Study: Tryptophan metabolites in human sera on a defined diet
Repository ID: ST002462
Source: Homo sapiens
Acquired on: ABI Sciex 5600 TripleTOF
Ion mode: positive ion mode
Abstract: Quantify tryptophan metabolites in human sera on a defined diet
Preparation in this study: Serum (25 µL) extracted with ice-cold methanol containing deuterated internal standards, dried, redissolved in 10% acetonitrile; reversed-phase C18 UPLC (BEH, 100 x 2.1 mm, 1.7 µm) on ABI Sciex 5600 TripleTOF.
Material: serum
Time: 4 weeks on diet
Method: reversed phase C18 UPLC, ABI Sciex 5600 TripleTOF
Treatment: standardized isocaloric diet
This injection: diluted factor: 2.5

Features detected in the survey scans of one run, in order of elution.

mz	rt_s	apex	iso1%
141.177	7	3.3e2	-
155.195	7	2.7e2	-
126.982	7	2.2e2	-
116.984	7	1.9e2	-
142.978	7	1.6e2	-
145.064	16	3.8e2	-
203.073	16	2.6e2	-
86.066	16	1.8e2	-
148.951	16	9.4e1	-
195.969	16	9.2e1	-
152.084	16	8.1e1	-
121.038	16	6.1e1	-
135.093	16	4.2e1	-
197.931	19	5.1e1	-
131.963	19	4.0e1	-
75.062	19	2.4e1	-
183.129	21	1.5e2	-
115.061	23	5.9e1	-
156.083	23	5.6e1	-
160.113	23	5.5e1	-
97.035	23	3.6e1	-
79.005	23	3.2e1	-
57.037	23	2.6e1	-
99.977	25	9.0e2	-
258.915	25	6.9e2	-
371.146	25	5.9e2	-
159.980	25	5.2e2	-
253.982	25	4.3e2	-
143.094	25	3.0e2	-
153.070	25	2.0e2	-
179.001	25	1.9e2	-
137.072	25	1.7e2	-
107.095	25	1.5e2	-
180.085	25	1.4e2	-
172.152	25	1.4e2	-
122.071	25	1.2e2	-
113.069	25	1.1e2	-
97.109	25	1.1e2	-
120.091	25	3.9e1	-
144.078	28	8.3e1	-
123.128	28	8.0e1	-
197.148	28	6.4e1	-
146.948	28	5.7e1	-
84.003	28	4.2e1	-
85.948	28	4.0e1	-
116.118	28	3.1e1	-
465.503	30	3.3e2	-
384.349	30	2.7e2	-
355.152	30	1.7e2	-
185.114	30	1.4e2	-
171.016	30	9.0e1	-
75.951	30	9.0e1	-
169.211	30	8.9e1	-
159.128	30	7.2e1	-
241.913	30	5.7e1	-
111.126	30	3.6e1	-
195.137	35	8.2e1	-
275.920	35	7.6e1	-
183.125	35	4.6e1	-
109.074	35	4.1e1	-
83.066	37	3.5e1	-
111.019	39	6.8e2	-
112.015	39	6.1e2	-
67.026	39	4.8e2	-
56.968	39	4.0e2	-
61.011	39	2.6e2	-
114.997	39	2.0e2	-
147.127	44	8.6e2	-
110.081	44	4.6e2	-
84.087	44	3.7e2	-
204.979	44	2.4e2	-
275.923	44	1.5e2	-
274.975	44	1.5e2	-
133.109	44	1.2e2	-
203.172	44	1.0e2	-
129.064	44	1.0e2	-
221.111	44	8.1e1	-
146.178	44	6.2e1	-
166.100	44	5.2e1	-
137.082	44	4.2e1	-
299.236	46	6.7e2	25
335.165	46	5.6e2	22
424.949	46	4.5e2	-
313.073	46	4.1e2	-
136.061	46	3.3e2	-
114.076	46	3.2e2	-
189.179	46	3.0e2	-
287.103	46	2.4e2	-
273.977	46	2.0e2	-
239.116	46	1.3e2	-
220.959	46	1.2e2	-
185.061	46	1.2e2	-
478.965	46	1.0e2	-
202.090	46	9.9e1	-
205.178	46	7.4e1	-
271.009	46	6.3e1	-
394.132	46	5.5e1	-
414.319	48	1.5e2	-
497.388	48	1.3e2	-
332.184	48	8.1e1	-
90.702	48	7.6e1	-
377.136	48	4.9e1	-
404.053	51	1.9e2	-
449.065	51	1.8e2	-
259.094	51	1.6e2	-
389.330	51	1.2e2	-
310.949	53	9.0e2	-
355.100	53	6.6e2	-
336.056	53	6.4e2	-
462.918	53	5.4e2	-
395.087	53	3.9e2	-
472.049	53	3.6e2	23
491.095	53	3.5e2	-
394.922	53	2.8e2	-
235.083	53	2.4e2	-
343.067	53	1.8e2	-
207.072	53	1.3e2	-
260.928	53	1.1e2	-
329.048	53	1.0e2	-
464.921	53	9.8e1	-
312.948	53	9.1e1	-
301.236	53	7.9e1	-
396.920	53	6.2e1	-
178.077	55	4.2e2	-
298.088	58	6.8e2	-
185.115	58	2.7e2	-
200.090	58	1.5e2	-
145.064	60	7.0e2	-
138.066	60	7.0e2	-
127.051	60	5.6e2	-
85.035	60	4.1e2	-
169.113	62	5.4e2	-
97.036	62	4.7e2	-
157.113	62	2.7e2	-
129.066	62	1.7e2	-
148.111	65	4.7e2	-
249.134	65	4.4e2	-
219.071	65	3.1e2	-
136.074	65	1.5e2	-
96.968	67	2.9e2	-
158.977	67	2.6e2	-
142.062	67	2.6e2	-
130.978	67	2.4e2	-
84.087	69	9.0e2	-
158.133	69	6.2e2	-
56.053	69	3.7e2	-
115.061	69	2.0e2	-
143.044	69	1.5e2	-
78.784	71	8.5e2	-
62.994	71	8.5e2	-
138.062	74	3.7e2	-
200.149	74	3.2e2	-
210.145	74	2.6e2	-
223.141	74	2.3e2	-
171.130	74	2.0e2	-
140.048	74	1.3e2	-
223.085	74	1.0e2	-
206.009	76	7.6e2	-
234.008	76	6.7e2	-
284.132	76	3.3e2	-
144.079	76	3.2e2	-
192.070	76	1.5e2	-
174.093	76	1.4e2	-
291.103	78	8.7e2	23
186.078	78	4.8e2	-
173.109	78	3.5e2	-
311.057	78	2.6e2	-
113.045	78	2.2e2	-
256.996	78	2.2e2	-
258.992	78	1.9e2	-
152.021	78	1.7e2	-
87.025	78	1.7e2	-
175.009	78	1.6e2	-
281.082	78	9.9e1	-
170.029	78	9.1e1	-
85.837	78	8.2e1	-
189.975	78	7.9e1	-
369.356	78	5.9e1	-
111.127	78	4.7e1	-
308.130	78	4.2e1	-
215.039	81	2.7e2	-
352.355	81	2.5e2	-
369.397	81	2.3e2	-
220.206	81	1.6e2	-
220.134	81	1.2e2	-
159.129	81	1.2e2	-
111.016	81	1.1e2	-
123.093	81	8.0e1	-
163.093	81	6.3e1	-
161.111	81	5.8e1	-
84.051	83	8.8e2	-
156.081	83	1.7e2	-
155.098	83	1.2e2	-
175.130	83	8.0e1	-
166.105	83	5.9e1	-
280.134	83	5.7e1	-
146.096	85	2.0e2	-
130.085	85	1.0e2	-
135.130	85	9.8e1	-
120.075	85	8.8e1	-
